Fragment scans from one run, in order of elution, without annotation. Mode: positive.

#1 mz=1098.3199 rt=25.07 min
[678.3441 ... 245 / 774.7081 ... 278 / 782.8880 ... 294 / 818.9373 ... 794 / 877.4951 ... 1000 / 906.8524 ... 522 / 940.5923 ... 275 / 948.7835 ... 305 / 956.7657 ... 366 / 1013.3459 ... 245 / 1041.0488 ... 413 / 1050.2404 ... 528 / 1079.9788 ... 890 / 1080.6571 ... 264]

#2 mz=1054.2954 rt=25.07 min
[149.0446 ... 792 / 221.0842 ... 892 / 225.0428 ... 634 / 239.0947 ... 415 / 281.0506 ... 803 / 285.0092 ... 476 / 299.0612 ... 744 / 300.0623 ... 279 / 341.0180 ... 562 / 355.0696 ... 1000 / 356.0702 ... 502 / 359.0278 ... 509 / 415.0359 ... 308 / 416.0357 ... 234]

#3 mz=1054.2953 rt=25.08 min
[149.0448 ... 638 / 221.0843 ... 767 / 225.0428 ... 493 / 239.0950 ... 323 / 281.0508 ... 631 / 285.0094 ... 362 / 299.0613 ... 652 / 341.0176 ... 502 / 344.9753 ... 176 / 355.0696 ... 1000 / 359.0279 ... 472 / 400.9845 ... 161 / 415.0361 ... 293 / 429.0883 ... 137]

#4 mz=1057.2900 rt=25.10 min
[149.0448 ... 1000 / 221.0843 ... 848 / 225.0427 ... 577 / 239.0948 ... 379 / 281.0505 ... 649 / 282.0510 ... 353 / 285.0088 ... 346 / 299.0614 ... 623 / 300.0624 ... 304 / 341.0170 ... 417 / 355.0699 ... 784 / 356.0703 ... 602 / 357.0677 ... 462 / 359.0279 ... 347]

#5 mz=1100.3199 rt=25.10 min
[790.7416 ... 1000 / 839.0422 ... 280 / 876.7162 ... 271 / 878.7910 ... 366 / 880.2016 ... 381 / 983.1723 ... 303 / 1002.1337 ... 379 / 1014.5354 ... 406 / 1018.3528 ... 486 / 1040.5425 ... 353 / 1041.5006 ... 375 / 1053.7871 ... 298 / 1075.4144 ... 822 / 1083.2266 ... 272]

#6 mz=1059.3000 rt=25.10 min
[149.0449 ... 1000 / 221.0846 ... 956 / 225.0434 ... 602 / 281.0516 ... 599 / 282.0506 ... 425 / 283.0485 ... 512 / 299.0615 ... 675 / 300.0625 ... 491 / 301.0586 ... 492 / 355.0697 ... 490 / 356.0708 ... 565 / 357.0679 ... 822 / 358.0678 ... 476 / 361.0269 ... 422]

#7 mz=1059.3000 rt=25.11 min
[280.9623 ... 268 / 281.9867 ... 237 / 283.0477 ... 384 / 355.0209 ... 663 / 356.0264 ... 702 / 356.9926 ... 1000 / 357.9944 ... 521 / 358.9880 ... 291 / 430.0459 ... 291 / 431.0350 ... 425 / 432.0313 ... 269 / 505.0673 ... 321 / 506.0038 ... 325 / 999.6257 ... 223]

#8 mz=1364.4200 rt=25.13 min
[594.3245 ... 899 / 898.9218 ... 1000 / 909.0079 ... 815 / 932.7570 ... 421 / 987.8495 ... 870 / 1079.9553 ... 663 / 1114.3571 ... 637 / 1203.8857 ... 506 / 1250.3083 ... 694 / 1296.5137 ... 817 / 1304.3640 ... 439 / 1314.2601 ... 845 / 1345.6183 ... 681 / 1346.6211 ... 830]

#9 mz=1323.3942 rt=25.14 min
[131.8434 ... 25 / 149.0450 ... 52 / 163.0614 ... 37 / 207.0685 ... 42 / 223.0641 ... 133 / 225.0417 ... 47 / 237.0792 ... 1000 / 238.0787 ... 167 / 239.0752 ... 89 / 256.2650 ... 25 / 281.0524 ... 31 / 299.0616 ... 38 / 311.0993 ... 52 / 312.0982 ... 30]

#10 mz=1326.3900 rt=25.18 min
[223.0642 ... 112 / 237.0793 ... 1000 / 238.0799 ... 293 / 239.0747 ... 254 / 333.2954 ... 57 / 334.1662 ... 50 / 489.4309 ... 61 / 529.0394 ... 54 / 585.7310 ... 66 / 647.9124 ... 57 / 699.5096 ... 62 / 1148.7826 ... 58 / 1164.3309 ... 65]

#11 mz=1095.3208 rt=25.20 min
[632.7524 ... 758 / 771.5435 ... 692 / 785.5877 ... 590 / 786.5550 ... 999 / 788.6969 ... 1000 / 814.5436 ... 780 / 815.7737 ... 618 / 952.0252 ... 545 / 981.2014 ... 569 / 1011.6393 ... 727 / 1019.6030 ... 672 / 1036.9569 ... 850 / 1060.7450 ... 583 / 1079.0747 ... 564]

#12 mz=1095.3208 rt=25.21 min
[402.2253 ... 121 / 428.3363 ... 297 / 429.1633 ... 95 / 652.6685 ... 96 / 757.5337 ... 134 / 785.4991 ... 480 / 786.7025 ... 176 / 787.5719 ... 1000 / 788.6083 ... 604 / 813.5783 ... 235 / 814.5354 ... 173 / 1007.2095 ... 103 / 1036.7653 ... 137 / 1077.8014 ... 189]

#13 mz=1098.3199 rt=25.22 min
[632.6163 ... 213 / 633.6473 ... 228 / 789.2037 ... 416 / 794.8676 ... 285 / 1002.0425 ... 340 / 1007.4771 ... 229 / 1013.6479 ... 747 / 1038.8157 ... 858 / 1039.6952 ... 1000 / 1040.7172 ... 247 / 1051.3590 ... 218 / 1075.4706 ... 390 / 1078.0730 ... 353 / 1079.8971 ... 277]

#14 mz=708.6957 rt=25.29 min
[256.2437 ... 11 / 398.3812 ... 11 / 493.4296 ... 11 / 589.6158 ... 12 / 632.6611 ... 556 / 650.6639 ... 1000 / 651.8851 ... 53 / 654.1087 ... 28 / 690.6941 ... 59 / 691.5322 ... 44]

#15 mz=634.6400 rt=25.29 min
[252.2684 ... 100 / 253.2717 ... 117 / 254.2751 ... 38 / 264.2684 ... 743 / 265.2717 ... 1000 / 266.2742 ... 302 / 282.2787 ... 166 / 283.2822 ... 228 / 284.2848 ... 66 / 368.3882 ... 43 / 369.3916 ... 29 / 370.3945 ... 20 / 616.6353 ... 96 / 634.6409 ... 46]

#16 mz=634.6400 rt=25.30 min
[264.2633 ... 355 / 265.2558 ... 481 / 266.2406 ... 182 / 282.2454 ... 38 / 283.2567 ... 49 / 284.3392 ... 26 / 368.3969 ... 27 / 369.3888 ... 38 / 370.3830 ... 22 / 603.6572 ... 34 / 604.6473 ... 144 / 614.8250 ... 27 / 615.8459 ... 238 / 616.6577 ... 1000]

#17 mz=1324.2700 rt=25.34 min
[672.6184 ... 484 / 673.6104 ... 1000 / 674.6201 ... 511 / 675.3559 ... 13 / 1053.2408 ... 17 / 1238.9932 ... 11 / 1264.2301 ... 12 / 1274.3231 ... 19 / 1275.3184 ... 95 / 1291.4741 ... 11 / 1305.8971 ... 21]

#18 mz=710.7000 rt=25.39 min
[325.2299 ... 345 / 343.1625 ... 1000 / 411.3651 ... 308 / 413.3806 ... 83 / 437.3680 ... 226 / 439.2985 ... 183 / 465.4225 ... 135 / 467.4550 ... 186 / 493.4477 ... 94 / 495.4864 ... 88 / 577.5343 ... 124 / 652.4855 ... 184 / 692.7534 ... 164 / 693.5671 ... 96]

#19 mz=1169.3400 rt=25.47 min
[752.6407 ... 336 / 907.2696 ... 593 / 967.0147 ... 940 / 1055.3068 ... 101 / 1064.1199 ... 528 / 1094.2277 ... 1000 / 1105.8566 ... 662 / 1132.9530 ... 872 / 1151.0260 ... 984 / 1151.7794 ... 233]

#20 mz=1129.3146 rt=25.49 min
[149.0448 ... 940 / 221.0844 ... 918 / 225.0431 ... 825 / 239.0951 ... 370 / 281.0509 ... 759 / 282.0529 ... 267 / 285.0095 ... 469 / 299.0611 ... 732 / 341.0178 ... 731 / 342.0181 ... 309 / 355.0699 ... 1000 / 356.0709 ... 476 / 359.0288 ... 903 / 360.0293 ... 306]

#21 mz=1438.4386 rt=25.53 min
[1153.9432 ... 500 / 1199.5540 ... 350 / 1318.9771 ... 472 / 1321.8142 ... 433 / 1352.7209 ... 204 / 1378.9082 ... 1000 / 1379.7291 ... 445 / 1402.5660 ... 476]

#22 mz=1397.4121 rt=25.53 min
[93.0907 ... 39 / 110.8859 ... 35 / 207.0691 ... 40 / 223.0626 ... 155 / 237.0789 ... 1000 / 238.0799 ... 141 / 311.1002 ... 89 / 312.1046 ... 37 / 319.3421 ... 33 / 819.3987 ... 43 / 959.5255 ... 37 / 966.8578 ... 36 / 1054.2997 ... 40 / 1136.2429 ... 45]

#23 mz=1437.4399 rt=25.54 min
[683.4033 ... 252 / 942.1375 ... 467 / 1032.5768 ... 422 / 1056.2463 ... 190 / 1160.0520 ... 210 / 1184.1512 ... 209 / 1205.0410 ... 265 / 1209.9719 ... 281 / 1255.0142 ... 593 / 1352.4695 ... 267 / 1355.9761 ... 306 / 1387.9852 ... 541 / 1401.0691 ... 1000 / 1419.9553 ... 284]

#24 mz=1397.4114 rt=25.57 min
[132.1719 ... 51 / 223.0623 ... 96 / 237.0790 ... 1000 / 238.0784 ... 192 / 258.9307 ... 55 / 311.1027 ... 64 / 344.8000 ... 63 / 400.2011 ... 53 / 645.2048 ... 54 / 675.6259 ... 51 / 677.2281 ... 54 / 942.8785 ... 55 / 1029.7520 ... 65 / 1216.0720 ... 54]

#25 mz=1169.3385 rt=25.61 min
[745.7137 ... 463 / 782.5236 ... 302 / 821.7756 ... 460 / 838.0914 ... 284 / 866.9324 ... 346 / 996.1511 ... 494 / 1083.0173 ... 472 / 1085.6024 ... 312 / 1088.8020 ... 263 / 1090.1084 ... 534 / 1108.2098 ... 692 / 1114.7902 ... 271 / 1152.0646 ... 1000 / 1153.1864 ... 222]

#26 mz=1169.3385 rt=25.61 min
[542.4945 ... 333 / 994.0320 ... 325 / 997.2980 ... 322 / 1013.8782 ... 407 / 1052.9380 ... 354 / 1056.6356 ... 617 / 1079.2686 ... 396 / 1084.9922 ... 929 / 1086.9922 ... 1000 / 1109.5864 ... 975 / 1132.6869 ... 678 / 1138.0773 ... 384 / 1150.9965 ... 933 / 1151.8641 ... 635]

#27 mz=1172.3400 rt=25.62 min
[782.0568 ... 260 / 807.6915 ... 246 / 837.9140 ... 534 / 839.0579 ... 1000 / 955.9891 ... 303 / 989.6837 ... 358 / 1023.9815 ... 320 / 1074.8535 ... 219 / 1083.1794 ... 234 / 1111.9714 ... 231 / 1114.6915 ... 219 / 1140.4006 ... 528 / 1149.3367 ... 306 / 1153.8779 ... 535]

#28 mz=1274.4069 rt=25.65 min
[747.5790 ... 361 / 924.0917 ... 480 / 939.5237 ... 430 / 1135.1703 ... 454 / 1137.2885 ... 406 / 1188.1970 ... 570 / 1190.9916 ... 803 / 1217.2961 ... 867 / 1222.0995 ... 547 / 1230.1898 ... 441 / 1237.2661 ... 356 / 1240.1665 ... 895 / 1256.9971 ... 1000 / 1258.0798 ... 743]

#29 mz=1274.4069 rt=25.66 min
[1011.0490 ... 347 / 1134.2118 ... 362 / 1135.0452 ... 504 / 1184.9360 ... 341 / 1193.1216 ... 371 / 1206.9547 ... 502 / 1213.9751 ... 949 / 1214.9647 ... 859 / 1215.6964 ... 377 / 1216.6431 ... 860 / 1239.0109 ... 431 / 1244.2267 ... 464 / 1256.4064 ... 634 / 1257.1169 ... 1000]

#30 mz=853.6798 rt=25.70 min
[184.1236 ... 76 / 552.6279 ... 39 / 579.4032 ... 45 / 581.1795 ... 45 / 597.4648 ... 52 / 768.5730 ... 150 / 771.2859 ... 44 / 793.6589 ... 281 / 794.6888 ... 1000 / 795.7228 ... 203 / 817.4791 ... 40 / 835.6583 ... 320 / 836.5622 ... 74 / 837.2043 ... 42]

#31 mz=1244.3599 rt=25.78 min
[333.2741 ... 235 / 453.8754 ... 853 / 536.5984 ... 311 / 640.5899 ... 187 / 878.8663 ... 328 / 973.0148 ... 868 / 1100.2716 ... 460 / 1161.0350 ... 1000 / 1194.5083 ... 292 / 1198.1746 ... 308 / 1202.7179 ... 646 / 1208.2454 ... 650 / 1227.3047 ... 895]

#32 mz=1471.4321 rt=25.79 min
[312.0912 ... 57 / 313.3314 ... 23 / 1033.3462 ... 31 / 1051.8611 ... 19 / 1053.3545 ... 34 / 1127.2834 ... 35 / 1199.2919 ... 35 / 1201.2048 ... 65 / 1409.5742 ... 179 / 1410.3066 ... 35 / 1421.5297 ... 24 / 1422.8610 ... 236 / 1423.5229 ... 1000 / 1427.0292 ... 26]

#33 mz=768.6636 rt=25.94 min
[177.1617 ... 69 / 191.0082 ... 84 / 205.0535 ... 103 / 465.4764 ... 75 / 495.3601 ... 71 / 515.4203 ... 162 / 523.5471 ... 66 / 543.3601 ... 65 / 569.4016 ... 64 / 709.5627 ... 130 / 710.6057 ... 65 / 750.7466 ... 378 / 751.5970 ... 587 / 768.6578 ... 1000]

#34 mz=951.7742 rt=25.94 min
[108.9777 ... 41 / 124.9999 ... 44 / 169.1515 ... 33 / 184.0733 ... 1000 / 185.0758 ... 45 / 355.0309 ... 36 / 530.5839 ... 37 / 677.6185 ... 39 / 700.3646 ... 33 / 703.9951 ... 35 / 834.6711 ... 43 / 918.7261 ... 41]

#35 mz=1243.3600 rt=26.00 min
[909.9022 ... 67 / 923.5928 ... 81 / 1111.0828 ... 162 / 1111.8051 ... 124 / 1157.3409 ... 76 / 1158.5903 ... 137 / 1171.0652 ... 56 / 1183.2219 ... 256 / 1184.0288 ... 111 / 1185.1504 ... 75 / 1208.9587 ... 67 / 1225.1106 ... 1000 / 1226.1355 ... 697 / 1235.4575 ... 79]

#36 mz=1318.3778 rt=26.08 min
[343.1060 ... 544 / 870.6396 ... 943 / 1045.9189 ... 769 / 1137.8357 ... 472 / 1220.5526 ... 518 / 1251.6996 ... 478 / 1261.0630 ... 1000 / 1261.7004 ... 541 / 1273.8972 ... 458 / 1279.7927 ... 667 / 1285.7526 ... 465 / 1287.6388 ... 892 / 1293.5640 ... 701 / 1302.7820 ... 798]

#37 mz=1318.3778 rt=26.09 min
[967.8418 ... 443 / 1038.0007 ... 287 / 1045.0083 ... 429 / 1204.5906 ... 415 / 1214.7920 ... 257 / 1222.9567 ... 256 / 1233.5819 ... 593 / 1235.9082 ... 469 / 1259.0376 ... 360 / 1266.6165 ... 258 / 1274.8464 ... 277 / 1299.5662 ... 257 / 1300.1959 ... 1000 / 1301.9587 ... 469]

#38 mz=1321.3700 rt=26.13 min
[686.5845 ... 162 / 810.8459 ... 561 / 918.9612 ... 453 / 933.2020 ... 421 / 1044.8398 ... 235 / 1236.7201 ... 833 / 1260.6284 ... 757 / 1261.7312 ... 559 / 1263.0646 ... 410 / 1265.2612 ... 472 / 1276.1041 ... 515 / 1279.9275 ... 1000 / 1284.7643 ... 457 / 1303.4548 ... 575]

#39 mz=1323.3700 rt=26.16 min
[473.2566 ... 485 / 953.2863 ... 539 / 974.7882 ... 500 / 999.9301 ... 428 / 1191.0128 ... 342 / 1237.3405 ... 447 / 1241.9572 ... 324 / 1249.3120 ... 485 / 1262.7623 ... 947 / 1263.7832 ... 614 / 1278.1962 ... 678 / 1279.2787 ... 333 / 1305.1527 ... 1000 / 1306.4969 ... 445]

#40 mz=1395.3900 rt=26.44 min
[447.4875 ... 231 / 544.4076 ... 368 / 545.0178 ... 336 / 819.6827 ... 210 / 1045.9521 ... 782 / 1088.7296 ... 615 / 1165.0431 ... 267 / 1265.8433 ... 250 / 1311.0066 ... 1000 / 1332.5710 ... 263 / 1337.3167 ... 533 / 1352.0642 ... 560 / 1377.3885 ... 357 / 1392.6394 ... 211]

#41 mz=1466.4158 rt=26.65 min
[958.7644 ... 298 / 1117.9971 ... 518 / 1392.4703 ... 300 / 1400.8894 ... 193 / 1406.4213 ... 511 / 1408.1587 ... 1000 / 1428.3654 ... 393 / 1448.2854 ... 214 / 1452.0452 ... 986]

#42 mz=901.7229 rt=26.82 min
[599.5073 ... 76 / 619.5876 ... 11 / 621.4976 ... 1000 / 622.4224 ... 100 / 883.7335 ... 12]

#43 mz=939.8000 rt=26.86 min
[599.6215 ... 73 / 609.5773 ... 57 / 610.6530 ... 41 / 611.4756 ... 39 / 621.6677 ... 52 / 658.5716 ... 45 / 659.5812 ... 151 / 660.6797 ... 39 / 671.6964 ... 72 / 879.8386 ... 130 / 881.6204 ... 56 / 921.9040 ... 54 / 922.8615 ... 34 / 939.7896 ... 1000]

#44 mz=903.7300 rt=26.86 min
[95.0853 ... 43 / 263.2368 ... 40 / 303.2298 ... 30 / 598.4915 ... 36 / 599.5039 ... 182 / 600.5075 ... 412 / 601.5117 ... 117 / 602.5215 ... 42 / 620.4734 ... 52 / 621.4850 ... 247 / 622.4891 ... 547 / 623.4935 ... 161 / 624.5051 ... 49 / 903.7328 ... 1000]

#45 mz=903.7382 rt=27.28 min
[599.5782 ... 45 / 600.5598 ... 13 / 601.5516 ... 105 / 602.5598 ... 27 / 603.5537 ... 25 / 604.5452 ... 21 / 605.5926 ... 21 / 621.5469 ... 592 / 622.6931 ... 84 / 623.5342 ... 1000 / 624.4984 ... 104 / 885.8008 ... 62 / 886.8933 ... 30]

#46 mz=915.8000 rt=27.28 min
[585.4966 ... 258 / 611.5518 ... 1000 / 619.6706 ... 199 / 623.3120 ... 193 / 633.5681 ... 858 / 635.5250 ... 711 / 636.4995 ... 184 / 645.4908 ... 198 / 647.3681 ... 702 / 659.4791 ... 173 / 673.4983 ... 293 / 855.8824 ... 166 / 897.7146 ... 493 / 898.8885 ... 397]

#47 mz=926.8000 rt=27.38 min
[599.4941 ... 72 / 601.5239 ... 94 / 602.5186 ... 160 / 603.5000 ... 136 / 625.4939 ... 54 / 626.5262 ... 154 / 627.5244 ... 188 / 628.5513 ... 130 / 629.5374 ... 114 / 645.5459 ... 42 / 671.4798 ... 66 / 891.7518 ... 79 / 908.8114 ... 289 / 909.7811 ... 1000]

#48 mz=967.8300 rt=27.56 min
[589.6019 ... 83 / 601.6583 ... 42 / 624.5839 ... 30 / 625.6190 ... 29 / 637.6711 ... 31 / 643.5237 ... 34 / 686.5757 ... 38 / 687.6028 ... 42 / 688.7769 ... 35 / 907.7568 ... 120 / 909.8764 ... 51 / 949.7089 ... 113 / 950.6456 ... 35 / 967.8265 ... 1000]

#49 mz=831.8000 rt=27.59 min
[523.5174 ... 104 / 524.5447 ... 329 / 525.5309 ... 328 / 549.5497 ... 10 / 570.6805 ... 252 / 571.6353 ... 835 / 572.5874 ... 1000 / 575.5445 ... 16 / 814.8421 ... 97]

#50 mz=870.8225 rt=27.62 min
[227.1342 ... 122 / 489.5073 ... 152 / 544.6714 ... 251 / 551.5881 ... 151 / 573.5873 ... 419 / 575.6311 ... 376 / 588.6006 ... 514 / 590.6404 ... 356 / 597.4704 ... 145 / 599.4989 ... 525 / 600.5648 ... 696 / 616.2674 ... 131 / 852.6907 ... 834 / 853.7502 ... 1000]

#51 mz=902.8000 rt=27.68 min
[339.3472 ... 16 / 340.3433 ... 13 / 601.5817 ... 288 / 602.5612 ... 928 / 603.5428 ... 1000 / 604.5506 ... 354 / 605.5370 ... 382 / 618.5903 ... 11 / 867.8669 ... 113 / 884.9253 ... 111 / 885.7983 ... 831]

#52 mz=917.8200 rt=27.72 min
[263.2520 ... 224 / 577.5217 ... 430 / 578.4857 ... 192 / 589.5219 ... 128 / 611.9626 ... 198 / 613.4335 ... 213 / 618.4040 ... 205 / 623.3434 ... 126 / 635.4698 ... 610 / 637.5865 ... 286 / 647.3875 ... 514 / 671.8613 ... 158 / 898.8403 ... 227 / 900.1910 ... 1000]

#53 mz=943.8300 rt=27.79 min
[575.6022 ... 316 / 576.6243 ... 385 / 603.6357 ... 271 / 604.6559 ... 166 / 613.6987 ... 365 / 614.8290 ... 417 / 639.5030 ... 162 / 661.5558 ... 699 / 662.8148 ... 200 / 673.5679 ... 458 / 674.7493 ... 207 / 686.6393 ... 183 / 883.9055 ... 284 / 925.9177 ... 1000]

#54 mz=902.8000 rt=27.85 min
[578.4938 ... 59 / 579.5072 ... 52 / 600.5488 ... 122 / 601.5378 ... 240 / 602.5278 ... 396 / 603.5206 ... 490 / 604.5447 ... 299 / 605.5414 ... 317 / 606.5624 ... 38 / 607.5966 ... 37 / 628.5717 ... 53 / 629.5533 ... 68 / 867.7759 ... 105 / 885.6897 ... 1000]

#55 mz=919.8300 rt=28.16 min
[578.4776 ... 244 / 603.4813 ... 280 / 617.6197 ... 250 / 619.7684 ... 293 / 623.5742 ... 254 / 636.7692 ... 409 / 637.8339 ... 362 / 646.5974 ... 288 / 649.5726 ... 359 / 811.6572 ... 257 / 844.2640 ... 323 / 860.5065 ... 424 / 901.7926 ... 1000 / 902.5674 ... 528]

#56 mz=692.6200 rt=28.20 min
[222.1547 ... 21 / 229.2639 ... 27 / 243.2591 ... 19 / 299.2953 ... 26 / 300.3194 ... 23 / 322.4020 ... 19 / 369.3418 ... 343 / 370.3114 ... 1000 / 371.3641 ... 499 / 437.3387 ... 16 / 576.5490 ... 26 / 648.6821 ... 17 / 674.9470 ... 68 / 675.7112 ... 220]

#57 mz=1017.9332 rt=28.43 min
[233.1989 ... 15 / 243.2100 ... 22 / 257.1854 ... 17 / 259.1868 ... 22 / 287.2636 ... 16 / 369.3357 ... 1000 / 493.4482 ... 86 / 565.5048 ... 68 / 647.5822 ... 250 / 649.6113 ... 546 / 661.6585 ... 29 / 729.7128 ... 41 / 737.7704 ... 39 / 741.6717 ... 16]

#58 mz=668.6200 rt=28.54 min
[149.1168 ... 22 / 179.0564 ... 13 / 259.3074 ... 18 / 289.0244 ... 13 / 369.3984 ... 452 / 370.3918 ... 1000 / 371.3772 ... 874 / 388.4534 ... 16 / 651.6951 ... 71]

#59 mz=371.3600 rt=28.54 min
[135.0645 ... 504 / 161.0951 ... 531 / 162.0833 ... 591 / 190.0992 ... 637 / 204.1736 ... 548 / 234.1823 ... 750 / 244.1818 ... 1000 / 245.2714 ... 916 / 258.1598 ... 616 / 259.1871 ... 562 / 260.1787 ... 633 / 261.1939 ... 546 / 288.2488 ... 722 / 289.2516 ... 662]

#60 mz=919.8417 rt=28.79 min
[591.5839 ... 176 / 592.5391 ... 196 / 603.5729 ... 209 / 604.5694 ... 402 / 605.5735 ... 79 / 606.6143 ... 128 / 618.6052 ... 137 / 619.6484 ... 480 / 620.6274 ... 1000 / 631.5808 ... 82 / 632.5996 ... 205 / 646.7283 ... 59 / 901.7774 ... 44 / 902.8928 ... 207]

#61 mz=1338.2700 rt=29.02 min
[312.1730 ... 136 / 680.6758 ... 1000 / 751.4025 ... 129 / 762.1523 ... 104 / 1237.2175 ... 94 / 1251.2056 ... 55 / 1256.0525 ... 80 / 1280.7391 ... 130 / 1288.4636 ... 196 / 1295.2305 ... 79 / 1302.9678 ... 94 / 1319.2216 ... 97 / 1320.1384 ... 143 / 1320.9438 ... 144]

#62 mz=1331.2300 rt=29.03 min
[670.4602 ... 190 / 673.5926 ... 1000 / 677.4508 ... 65 / 680.7444 ... 729 / 1093.2192 ... 100 / 1285.1759 ... 70 / 1299.2654 ... 93 / 1304.7722 ... 190 / 1312.1802 ... 270 / 1313.5802 ... 592]

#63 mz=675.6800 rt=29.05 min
[161.1313 ... 132 / 189.1623 ... 93 / 205.8529 ... 78 / 249.0365 ... 85 / 305.2448 ... 766 / 306.2485 ... 1000 / 307.2526 ... 396 / 369.3474 ... 97 / 370.3535 ... 290 / 371.3583 ... 194 / 386.9599 ... 89 / 424.0450 ... 78 / 548.1010 ... 87 / 581.2563 ... 84]

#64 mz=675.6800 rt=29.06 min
[305.2105 ... 798 / 306.2046 ... 1000 / 307.1805 ... 378 / 369.3911 ... 329 / 370.3638 ... 43 / 371.4467 ... 54 / 657.8225 ... 17 / 658.7006 ... 10]

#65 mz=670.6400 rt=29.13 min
[187.0030 ... 22 / 271.1872 ... 37 / 295.3439 ... 35 / 303.1736 ... 1000 / 369.4182 ... 154 / 370.3740 ... 438 / 371.3862 ... 323 / 400.2992 ... 49 / 411.4610 ... 25 / 588.6618 ... 30 / 641.6411 ... 22 / 652.5464 ... 79 / 653.6426 ... 70 / 662.2883 ... 41]

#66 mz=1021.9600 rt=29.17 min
[369.3530 ... 705 / 370.3276 ... 1000 / 371.4214 ... 340 / 650.5421 ... 206 / 651.6775 ... 284 / 652.6199 ... 388 / 653.6717 ... 284 / 691.7621 ... 132 / 719.6829 ... 131 / 732.7743 ... 185 / 733.7451 ... 164 / 738.8127 ... 274 / 739.8414 ... 436 / 745.8078 ... 124]

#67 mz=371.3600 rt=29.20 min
[161.1039 ... 486 / 162.1191 ... 640 / 176.1507 ... 462 / 190.1510 ... 450 / 204.1819 ... 518 / 230.2462 ... 443 / 234.2965 ... 631 / 235.2950 ... 490 / 244.2314 ... 1000 / 245.1999 ... 690 / 258.2182 ... 562 / 259.2502 ... 598 / 275.2690 ... 470 / 289.3016 ... 583]

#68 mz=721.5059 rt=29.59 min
[351.3833 ... 486 / 352.3484 ... 1000 / 353.2682 ... 610 / 397.3583 ... 348 / 597.5417 ... 505 / 636.3726 ... 883 / 637.2529 ... 289 / 639.2755 ... 958 / 653.1536 ... 605 / 661.4296 ... 645 / 663.5911 ... 421 / 702.7867 ... 512 / 703.6143 ... 907 / 704.5745 ... 429]

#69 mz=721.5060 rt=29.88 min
[351.2366 ... 391 / 352.1950 ... 309 / 353.2626 ... 277 / 581.5511 ... 327 / 597.4841 ... 606 / 636.3646 ... 333 / 639.2305 ... 1000 / 640.1026 ... 514 / 647.5614 ... 317 / 652.9483 ... 407 / 661.3331 ... 359 / 662.2480 ... 284 / 663.5111 ... 773 / 703.6993 ... 889]

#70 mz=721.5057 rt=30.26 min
[352.2547 ... 629 / 353.3060 ... 670 / 397.2974 ... 628 / 595.4344 ... 520 / 597.5254 ... 902 / 623.3630 ... 589 / 633.3042 ... 535 / 636.5532 ... 643 / 637.3583 ... 658 / 639.2047 ... 890 / 640.1074 ... 515 / 653.1993 ... 567 / 661.6816 ... 738 / 703.6600 ... 1000]

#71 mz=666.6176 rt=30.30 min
[311.2620 ... 325 / 369.3970 ... 415 / 581.0435 ... 301 / 582.2772 ... 164 / 584.3849 ... 263 / 606.4297 ... 183 / 607.4591 ... 155 / 608.6102 ... 261 / 609.5135 ... 157 / 610.5372 ... 473 / 631.4257 ... 212 / 648.6017 ... 602 / 649.6570 ... 716 / 666.6240 ... 1000]

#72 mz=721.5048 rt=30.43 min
[397.2668 ... 519 / 595.3358 ... 476 / 597.5677 ... 382 / 623.5032 ... 361 / 634.7907 ... 481 / 636.3252 ... 769 / 637.2781 ... 489 / 639.2317 ... 934 / 653.1317 ... 363 / 661.4510 ... 722 / 663.2902 ... 1000 / 702.8235 ... 704 / 703.5240 ... 710 / 704.4168 ... 426]

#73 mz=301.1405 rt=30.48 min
[125.0171 ... 158 / 165.1599 ... 109 / 169.1820 ... 99 / 170.1430 ... 101 / 183.0748 ... 139 / 193.0109 ... 125 / 219.1815 ... 426 / 241.2747 ... 99 / 243.1241 ... 87 / 245.1993 ... 267 / 254.0080 ... 74 / 255.2850 ... 153 / 283.2116 ... 1000 / 284.1982 ... 165]

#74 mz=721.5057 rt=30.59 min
[352.3954 ... 208 / 397.3143 ... 297 / 571.1631 ... 318 / 595.5461 ... 227 / 597.6113 ... 469 / 603.5278 ... 294 / 636.3199 ... 465 / 639.1984 ... 373 / 640.1636 ... 378 / 661.2675 ... 1000 / 663.5326 ... 495 / 702.6144 ... 369 / 703.6356 ... 915 / 704.6309 ... 485]

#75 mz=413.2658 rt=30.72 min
[171.0857 ... 44 / 188.9882 ... 35 / 301.1304 ... 1000 / 302.2033 ... 32 / 325.1804 ... 33 / 330.3948 ... 45 / 331.2092 ... 34 / 339.1867 ... 31 / 345.0687 ... 30 / 353.3085 ... 59 / 355.1953 ... 35 / 394.4363 ... 30 / 395.4062 ... 98 / 413.2710 ... 788]

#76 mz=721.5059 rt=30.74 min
[352.2282 ... 355 / 353.2864 ... 350 / 397.3344 ... 335 / 597.5149 ... 592 / 636.3285 ... 793 / 637.5383 ... 374 / 639.1580 ... 654 / 640.2123 ... 389 / 660.9694 ... 466 / 661.6565 ... 424 / 662.5663 ... 389 / 663.6504 ... 932 / 702.9345 ... 558 / 703.7248 ... 1000]

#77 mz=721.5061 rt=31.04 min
[353.2269 ... 364 / 397.3178 ... 290 / 597.4652 ... 405 / 636.2413 ... 1000 / 637.1683 ... 759 / 639.0674 ... 654 / 640.1280 ... 316 / 653.1629 ... 318 / 654.1058 ... 437 / 661.7414 ... 434 / 663.3904 ... 661 / 702.6541 ... 518 / 703.5463 ... 517 / 704.5900 ... 387]

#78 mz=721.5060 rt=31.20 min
[397.3588 ... 330 / 595.4558 ... 438 / 597.4516 ... 501 / 636.2646 ... 1000 / 637.3427 ... 381 / 638.4513 ... 313 / 639.2393 ... 511 / 640.1664 ... 430 / 660.7966 ... 514 / 661.4787 ... 752 / 663.5386 ... 460 / 702.6844 ... 313 / 703.6618 ... 582 / 704.5791 ... 694]

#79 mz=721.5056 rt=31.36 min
[397.2785 ... 478 / 572.0921 ... 411 / 597.6060 ... 556 / 623.4890 ... 310 / 635.0484 ... 829 / 636.1544 ... 679 / 637.1940 ... 559 / 639.2966 ... 770 / 640.2822 ... 622 / 653.0737 ... 461 / 661.3342 ... 1000 / 663.3527 ... 762 / 702.8196 ... 896 / 703.6652 ... 603]

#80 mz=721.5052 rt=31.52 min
[397.3963 ... 267 / 577.9506 ... 246 / 595.3826 ... 385 / 597.5803 ... 362 / 636.1968 ... 268 / 637.2714 ... 287 / 638.8785 ... 593 / 639.8632 ... 473 / 653.1014 ... 234 / 654.0938 ... 383 / 661.5120 ... 256 / 663.2664 ... 610 / 703.6853 ... 1000 / 704.6053 ... 345]

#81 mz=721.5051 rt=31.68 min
[397.3002 ... 103 / 597.5355 ... 208 / 636.3796 ... 218 / 639.1765 ... 212 / 640.0828 ... 68 / 661.2698 ... 153 / 662.3707 ... 68 / 663.4095 ... 180 / 664.2891 ... 64 / 677.4628 ... 86 / 685.8954 ... 85 / 702.9477 ... 125 / 703.8654 ... 83 / 721.5135 ... 1000]

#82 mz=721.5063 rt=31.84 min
[397.3074 ... 279 / 443.0676 ... 180 / 582.3644 ... 200 / 597.5491 ... 1000 / 636.1910 ... 645 / 638.9556 ... 345 / 640.0976 ... 264 / 653.0864 ... 402 / 661.1573 ... 484 / 662.3274 ... 176 / 663.4542 ... 434 / 664.3726 ... 180 / 702.8503 ... 202 / 703.5692 ... 468]

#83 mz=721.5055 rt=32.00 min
[385.3272 ... 298 / 597.5327 ... 779 / 623.5230 ... 297 / 636.3480 ... 1000 / 637.4426 ... 415 / 639.0566 ... 902 / 640.1277 ... 476 / 653.1318 ... 449 / 658.8665 ... 288 / 661.7906 ... 532 / 662.8843 ... 292 / 663.5054 ... 437 / 702.7916 ... 423 / 703.7133 ... 725]

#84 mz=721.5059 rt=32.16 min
[397.2432 ... 321 / 597.6168 ... 408 / 634.7535 ... 370 / 635.8439 ... 571 / 636.8646 ... 456 / 639.0882 ... 699 / 639.8962 ... 797 / 653.0999 ... 261 / 658.3221 ... 351 / 661.2208 ... 852 / 663.4089 ... 401 / 702.7369 ... 448 / 703.6560 ... 1000 / 704.5204 ... 315]

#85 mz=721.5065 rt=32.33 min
[397.2800 ... 382 / 571.3359 ... 405 / 595.3683 ... 458 / 597.5883 ... 599 / 623.5587 ... 394 / 636.3044 ... 1000 / 637.1616 ... 861 / 639.1820 ... 700 / 640.0283 ... 713 / 660.6186 ... 617 / 661.3995 ... 788 / 663.4495 ... 852 / 702.8560 ... 957 / 703.8444 ... 924]

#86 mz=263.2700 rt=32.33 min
[104.9921 ... 371 / 120.9871 ... 25 / 132.1383 ... 1000 / 146.1541 ... 19 / 180.9780 ... 23 / 245.2261 ... 27]

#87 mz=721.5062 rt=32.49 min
[397.3390 ... 419 / 597.6163 ... 649 / 624.4045 ... 280 / 636.5027 ... 751 / 637.3007 ... 253 / 639.2069 ... 1000 / 653.2219 ... 450 / 654.1174 ... 271 / 661.3047 ... 753 / 662.4276 ... 221 / 663.4209 ... 436 / 678.1390 ... 295 / 703.6998 ... 397 / 704.6338 ... 219]

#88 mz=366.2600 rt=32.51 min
[226.2164 ... 64 / 278.2883 ... 63 / 279.2317 ... 742 / 281.0531 ... 112 / 282.2422 ... 119 / 284.2695 ... 67 / 285.0903 ... 187 / 305.9639 ... 165 / 307.2335 ... 304 / 308.2491 ... 122 / 330.3940 ... 95 / 331.3300 ... 301 / 348.2952 ... 478 / 349.3388 ... 1000]

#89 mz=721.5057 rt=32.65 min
[397.3129 ... 283 / 557.0815 ... 317 / 597.5878 ... 506 / 635.6107 ... 531 / 636.5059 ... 850 / 639.2872 ... 1000 / 640.1263 ... 330 / 647.8828 ... 347 / 653.2807 ... 387 / 661.5793 ... 576 / 662.4902 ... 314 / 663.4235 ... 500 / 702.7876 ... 458 / 703.6385 ... 727]

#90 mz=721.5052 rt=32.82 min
[397.1849 ... 437 / 571.0100 ... 380 / 597.5709 ... 441 / 635.2892 ... 588 / 636.3888 ... 1000 / 637.0961 ... 370 / 639.2365 ... 814 / 640.1833 ... 471 / 653.0366 ... 514 / 654.0169 ... 441 / 661.6165 ... 722 / 663.5791 ... 526 / 702.9996 ... 553 / 704.7090 ... 429]

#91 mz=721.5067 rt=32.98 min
[397.2738 ... 552 / 579.3062 ... 362 / 595.4467 ... 441 / 597.4928 ... 1000 / 635.5908 ... 385 / 636.5988 ... 515 / 638.7614 ... 362 / 639.4377 ... 637 / 654.2079 ... 335 / 661.5599 ... 918 / 663.6455 ... 638 / 694.5836 ... 484 / 702.6627 ... 307 / 703.6594 ... 589]

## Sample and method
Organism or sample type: Homo sapiens
MS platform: LTQ Velos ETD
Material: blood plasma
Method: LC-MS/MS lipidomics positive mode
Clinical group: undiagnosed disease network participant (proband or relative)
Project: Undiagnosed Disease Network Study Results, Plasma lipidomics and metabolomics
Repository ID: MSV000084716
